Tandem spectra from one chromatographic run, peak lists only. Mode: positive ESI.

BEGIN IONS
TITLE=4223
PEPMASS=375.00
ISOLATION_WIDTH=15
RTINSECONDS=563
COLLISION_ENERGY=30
57.0708 67
64.9780 42
67.0548 24
69.0705 39
71.0860 40
75.0266 38
80.9484 100
81.0702 40
82.9451 33
83.0860 26
89.0602 64
90.9773 58
91.0581 75
91.7549 25
93.0372 87
95.0859 49
97.1017 28
109.1016 30
195.1224 28
308.9309 24
357.3524 36
368.4223 23
END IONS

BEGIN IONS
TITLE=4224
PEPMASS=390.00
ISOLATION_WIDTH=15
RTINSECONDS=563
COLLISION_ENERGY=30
57.0706 29
64.9781 18
67.0549 9
69.0707 18
71.0863 24
80.9485 29
81.0704 13
82.9453 12
83.0863 10
89.0602 24
90.9772 13
95.0860 14
97.1016 11
109.1015 11
149.0233 100
167.0340 15
181.0713 9
195.1227 15
197.2008 38
377.3524 20
383.3051 10
385.2919 15
END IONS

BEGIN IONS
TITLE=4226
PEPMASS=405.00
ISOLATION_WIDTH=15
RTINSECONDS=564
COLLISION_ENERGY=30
55.0550 14
57.0707 28
64.9781 54
67.0548 16
69.0706 26
71.0862 18
80.9484 100
81.0705 23
82.9456 16
83.0861 18
89.0602 27
90.9773 40
91.7550 18
93.0369 22
107.0527 31
107.0860 15
109.1015 18
133.0862 15
195.1224 25
399.3016 60
399.3477 42
400.3072 14
END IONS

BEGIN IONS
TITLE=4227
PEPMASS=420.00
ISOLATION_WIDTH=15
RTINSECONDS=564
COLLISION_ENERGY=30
57.0706 49
64.9782 19
69.0705 11
71.0862 73
80.9483 37
82.9455 16
85.1017 39
89.0602 23
90.9770 27
95.0858 13
119.0857 100
120.0888 12
127.1485 9
133.0858 14
149.0233 65
158.9644 10
237.0784 37
239.1488 18
253.0433 9
413.2662 21
414.2699 9
417.3425 20
END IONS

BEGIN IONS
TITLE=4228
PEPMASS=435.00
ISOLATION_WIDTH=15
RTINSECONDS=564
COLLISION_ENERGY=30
51.9408 20
55.0550 15
57.0706 27
64.9781 55
69.0705 24
71.0862 25
80.9484 100
81.0703 19
82.9455 32
83.0861 20
85.1017 16
89.0602 91
90.9772 91
95.0862 15
109.1012 27
133.0857 48
158.9636 26
226.9510 40
237.0804 49
239.1490 86
421.3515 15
429.3198 47
END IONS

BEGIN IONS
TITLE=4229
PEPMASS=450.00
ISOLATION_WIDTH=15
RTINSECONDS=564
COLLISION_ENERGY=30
51.9408 20
55.0550 27
57.0707 39
59.0612 31
64.9781 78
69.0705 40
71.0861 39
80.9484 100
81.0705 22
89.0603 73
90.9772 44
91.0577 37
109.1016 27
123.0418 21
123.1165 24
133.0862 31
149.0227 71
239.1487 59
271.0601 34
428.1346 19
443.3341 86
445.1617 25
END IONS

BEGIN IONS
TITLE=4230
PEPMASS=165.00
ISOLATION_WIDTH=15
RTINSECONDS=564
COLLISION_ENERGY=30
51.9398 15
72.0440 15
81.0694 13
89.0704 21
90.9472 22
104.9637 24
107.0858 14
109.0651 23
114.9484 13
116.9664 15
119.9511 21
122.9740 25
123.0805 19
130.9817 14
132.9587 49
134.0726 19
157.0178 36
158.0169 34
158.1539 17
159.0132 17
163.0390 23
163.1117 100
END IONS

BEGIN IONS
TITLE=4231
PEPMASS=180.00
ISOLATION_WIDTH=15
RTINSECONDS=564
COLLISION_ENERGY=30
51.9408 16
67.9356 10
73.0290 10
95.0860 10
102.9484 13
105.0338 9
116.9664 36
119.9511 16
123.0805 12
130.9818 30
131.9532 9
132.1019 12
132.9588 22
144.9973 17
149.0232 11
159.0130 100
160.0134 15
161.0094 10
163.9770 19
173.0786 10
177.9561 13
178.1073 11
END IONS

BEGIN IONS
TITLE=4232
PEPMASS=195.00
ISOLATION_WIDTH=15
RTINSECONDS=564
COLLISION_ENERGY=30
55.0550 12
57.0706 28
69.0706 31
74.0971 53
80.9484 13
81.0704 19
83.0861 16
89.0603 23
93.0702 14
95.0858 26
100.0762 17
107.0859 16
109.1016 16
111.1171 19
121.1014 17
132.1019 23
137.0961 13
139.1115 31
156.9983 52
172.9930 19
187.0087 100
195.1745 16
END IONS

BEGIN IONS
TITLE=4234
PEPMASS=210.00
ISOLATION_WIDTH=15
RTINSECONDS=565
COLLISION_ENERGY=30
57.0707 14
80.9485 32
81.0704 10
95.0497 13
95.0859 13
141.0004 21
149.0233 20
156.9983 11
158.0271 15
160.9168 29
171.0140 60
174.9324 13
177.9563 11
186.9689 35
187.0087 32
188.9483 14
192.9620 20
201.0245 99
202.0240 13
202.9637 100
209.1171 17
209.1532 13
END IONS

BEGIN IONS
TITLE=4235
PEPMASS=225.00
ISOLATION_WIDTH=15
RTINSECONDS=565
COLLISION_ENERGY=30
57.0707 9
69.0707 8
81.0705 9
90.9772 100
93.0703 16
95.0495 14
95.0860 10
107.0859 8
121.0650 7
121.1015 8
123.0806 7
141.0003 14
159.0130 8
165.0545 13
171.0139 13
185.0297 36
187.0090 11
201.0244 19
215.0402 52
217.0194 8
219.0456 9
224.1280 29
END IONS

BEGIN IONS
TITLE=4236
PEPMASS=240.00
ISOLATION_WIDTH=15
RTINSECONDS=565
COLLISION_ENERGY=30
57.0707 23
58.0659 82
67.0550 9
69.0706 9
71.0862 8
73.0473 8
81.0704 25
83.0861 8
91.0582 18
95.0859 14
107.0531 9
123.1169 24
171.0138 9
201.0245 19
223.0637 26
226.8936 12
231.0351 14
235.1692 8
237.0791 100
237.1469 11
238.0802 21
239.0726 10
END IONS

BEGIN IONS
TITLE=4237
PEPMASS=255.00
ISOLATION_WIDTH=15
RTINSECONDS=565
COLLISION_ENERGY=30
51.9407 23
57.0706 45
67.0549 16
69.0706 21
71.0863 18
80.9484 33
81.0704 34
83.0859 19
90.9770 35
93.0370 17
95.0859 36
98.9847 25
109.1014 20
185.0300 15
209.1175 15
215.0399 32
218.8679 33
245.0497 25
249.1846 100
250.1888 21
251.1257 29
253.1412 22
END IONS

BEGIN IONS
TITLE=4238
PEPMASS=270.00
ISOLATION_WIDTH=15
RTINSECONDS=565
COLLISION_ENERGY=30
51.9408 44
55.0550 20
57.0707 81
67.0550 19
67.9357 23
69.0706 33
70.0658 29
71.0862 49
80.9483 22
81.0704 37
83.0861 29
85.1017 19
88.0763 44
90.9773 21
95.0860 44
106.0866 29
109.1013 32
208.8836 21
218.8681 100
219.8738 29
220.8844 64
236.8784 28
END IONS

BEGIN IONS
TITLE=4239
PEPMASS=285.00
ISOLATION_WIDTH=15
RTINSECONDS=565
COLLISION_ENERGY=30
51.9407 8
57.0706 13
69.0706 9
71.0862 7
72.9378 6
81.0704 9
83.0861 7
95.0859 11
97.1015 6
102.9485 15
109.1013 7
149.0233 8
208.8836 12
218.8684 20
219.8712 6
220.8844 27
226.8937 8
236.8784 8
281.2950 38
282.2782 100
283.2853 19
284.2943 14
END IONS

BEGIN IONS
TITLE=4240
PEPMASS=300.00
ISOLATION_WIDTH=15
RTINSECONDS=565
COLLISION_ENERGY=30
51.9407 28
57.0707 59
69.0706 27
71.0861 22
80.9485 30
81.0705 25
83.0860 24
90.9771 71
95.0860 34
109.1015 29
149.0235 18
208.8833 21
218.8680 100
219.8738 29
220.8851 46
226.8935 33
236.8785 32
254.8881 29
268.9040 29
282.2795 41
295.1152 17
297.1309 21
END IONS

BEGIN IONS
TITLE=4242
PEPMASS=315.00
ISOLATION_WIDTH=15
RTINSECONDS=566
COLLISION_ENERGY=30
57.0707 28
69.0706 11
71.0862 17
77.0423 10
81.0705 10
83.0862 10
85.1017 9
91.0581 15
93.0372 15
95.0860 13
109.1015 9
209.1172 17
218.8683 13
220.8846 9
225.0424 8
237.1124 17
309.2031 21
309.3261 33
310.3093 100
311.0988 10
311.3136 26
313.2734 45
END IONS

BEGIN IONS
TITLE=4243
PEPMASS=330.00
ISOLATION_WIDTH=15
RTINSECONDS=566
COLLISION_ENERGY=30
57.0706 16
64.9780 7
69.0706 6
71.0861 7
75.0267 21
80.9484 8
81.0704 7
83.0861 5
85.1017 5
93.0371 100
94.0364 6
95.0859 9
98.9846 11
109.1013 6
218.8686 13
220.8838 6
310.3098 9
313.2737 8
325.2924 38
326.2959 11
327.0784 10
330.3369 11
END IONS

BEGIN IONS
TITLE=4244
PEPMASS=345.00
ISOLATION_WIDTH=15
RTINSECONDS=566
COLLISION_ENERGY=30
57.0707 47
58.0659 30
59.0320 15
61.0112 17
69.0706 22
71.0862 38
75.0267 24
77.0423 69
79.0216 22
81.0705 20
83.0860 18
85.1017 21
91.0579 70
93.0371 100
95.0861 21
97.1016 20
105.0734 22
329.3231 83
330.3257 21
341.3049 88
342.2635 36
342.3079 23
END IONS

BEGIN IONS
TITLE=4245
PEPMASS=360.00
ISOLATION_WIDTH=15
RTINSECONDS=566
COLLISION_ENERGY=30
57.0706 16
64.9781 7
69.0706 9
71.0862 13
80.9483 10
81.0706 10
83.0860 6
85.1016 7
90.9772 23
93.0371 21
95.0861 13
97.1015 7
107.0525 6
109.1016 10
266.9825 9
267.2672 7
323.2764 6
341.3041 12
353.2659 100
354.2691 25
355.2794 12
358.3682 8
END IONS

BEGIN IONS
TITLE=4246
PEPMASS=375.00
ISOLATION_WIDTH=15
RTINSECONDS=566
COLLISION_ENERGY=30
55.0550 32
57.0707 80
64.9782 66
69.0704 46
71.0862 48
75.0267 29
77.0424 31
80.9483 100
81.0704 40
82.9454 28
89.0601 40
90.9770 61
91.0579 91
93.0372 90
95.0858 47
109.1016 35
123.0417 34
123.1175 30
147.0651 32
167.0551 40
357.2080 27
369.2976 27
END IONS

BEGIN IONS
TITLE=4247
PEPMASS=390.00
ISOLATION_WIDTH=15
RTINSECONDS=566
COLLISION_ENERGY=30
55.0550 9
57.0707 25
64.9781 17
69.0706 19
71.0862 30
80.9484 34
81.0705 14
83.0860 10
89.0602 18
90.9771 16
95.0859 13
109.1015 13
149.0233 100
150.0277 9
167.0340 18
181.0710 9
195.1228 22
197.2009 31
198.1861 9
377.3547 28
383.3060 12
385.2928 18
END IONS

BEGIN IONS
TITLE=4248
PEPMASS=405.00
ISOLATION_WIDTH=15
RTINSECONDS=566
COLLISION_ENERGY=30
51.9408 26
55.0550 23
57.0707 28
64.9781 49
69.0704 24
80.9484 100
81.0701 22
82.9454 29
83.0860 19
89.0604 30
90.9772 38
93.0371 20
95.0859 32
107.0526 36
109.1017 23
133.0859 18
195.1228 25
399.2027 18
399.3080 43
399.3489 34
400.3089 15
400.3547 21
END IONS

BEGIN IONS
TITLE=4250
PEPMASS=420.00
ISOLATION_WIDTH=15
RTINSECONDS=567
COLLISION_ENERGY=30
57.0707 38
64.9781 17
69.0706 11
71.0862 66
80.9484 41
82.9454 12
85.1018 46
89.0603 23
90.9772 25
93.0371 9
95.0859 13
119.0857 100
120.0891 13
127.1483 13
133.0861 13
149.0233 74
237.0786 28
239.1492 13
413.2668 27
413.3260 11
414.2705 9
417.3447 21
END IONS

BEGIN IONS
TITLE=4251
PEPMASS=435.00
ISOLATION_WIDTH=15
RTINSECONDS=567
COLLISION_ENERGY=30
51.9407 15
57.0706 19
64.9781 52
69.0706 30
71.0862 12
80.9484 100
81.0704 19
82.9454 27
83.0860 12
89.0602 70
90.9771 61
95.0857 20
107.0857 13
109.1016 18
123.1174 13
133.0860 31
158.9638 17
226.9514 37
237.0792 55
239.1489 67
313.2723 14
429.3197 35
END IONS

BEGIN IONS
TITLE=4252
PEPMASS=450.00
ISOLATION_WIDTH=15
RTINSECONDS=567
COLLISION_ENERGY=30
57.0707 55
59.0612 46
64.9781 85
69.0705 27
71.0862 44
80.9485 100
82.9453 29
85.1017 28
89.0602 99
90.9771 45
91.0578 42
95.0858 34
109.1017 26
123.0417 35
133.0861 46
149.0232 95
239.1493 61
271.0602 31
428.1398 28
443.3340 99
444.3370 32
445.1590 44
END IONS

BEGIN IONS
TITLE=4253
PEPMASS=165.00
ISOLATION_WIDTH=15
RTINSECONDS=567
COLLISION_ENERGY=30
51.9407 22
67.9355 14
72.0450 17
81.0704 14
89.0714 21
90.9481 22
104.9636 21
107.0858 14
109.0650 24
116.9664 15
119.9511 18
122.9740 19
123.0806 20
130.9815 15
132.9587 44
134.0726 18
157.0178 32
158.0169 30
158.1539 16
159.0133 18
163.0390 19
163.1116 100
END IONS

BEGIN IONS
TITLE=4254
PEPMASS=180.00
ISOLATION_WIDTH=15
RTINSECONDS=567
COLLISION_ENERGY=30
51.9408 14
67.9355 12
73.0291 10
95.0859 11
102.9485 12
116.9664 36
119.9511 17
123.0806 13
130.9818 30
132.1018 11
132.9588 23
144.9974 15
149.0233 11
156.9976 10
159.0130 100
160.0136 14
161.0097 10
163.9769 15
172.9931 10
173.0783 13
177.9564 14
178.1073 12
END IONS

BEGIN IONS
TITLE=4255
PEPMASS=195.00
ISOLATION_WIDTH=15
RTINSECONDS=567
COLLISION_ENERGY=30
55.0551 14
57.0707 27
69.0706 41
74.0971 57
81.0703 19
83.0862 17
89.0603 22
93.0703 15
95.0859 26
100.0762 15
107.0859 18
109.1015 16
111.1172 21
121.1013 16
123.0807 15
132.1019 21
139.1116 29
156.9983 56
172.9934 26
187.0087 100
191.1423 14
195.1739 19
END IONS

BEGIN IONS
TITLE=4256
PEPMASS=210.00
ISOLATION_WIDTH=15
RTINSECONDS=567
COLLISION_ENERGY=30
57.0706 14
80.9484 36
81.0704 12
95.0495 11
95.0860 12
141.0004 21
149.0232 20
156.9986 11
158.0271 12
160.9167 27
171.0137 55
174.9326 11
175.9041 10
177.9563 13
186.9688 32
187.0085 25
188.9480 14
192.9617 19
201.0244 87
202.9636 100
209.1167 16
209.1532 13
END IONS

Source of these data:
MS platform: Thermo Q Exactive Orbitrap
Run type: standard
Method: positive ion mode, C18 reversed phase
Material: small molecule standard mixes
Sample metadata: chromatography: Reversed phase; Thermo Hypersil GOLD aQ C18 (100 x 2.1mm,1.9um); sample source: standards (STD); pulldowngroup: standards
Data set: The native small molecule interaction landscape of transcription factors and essential enzymes in E. coli
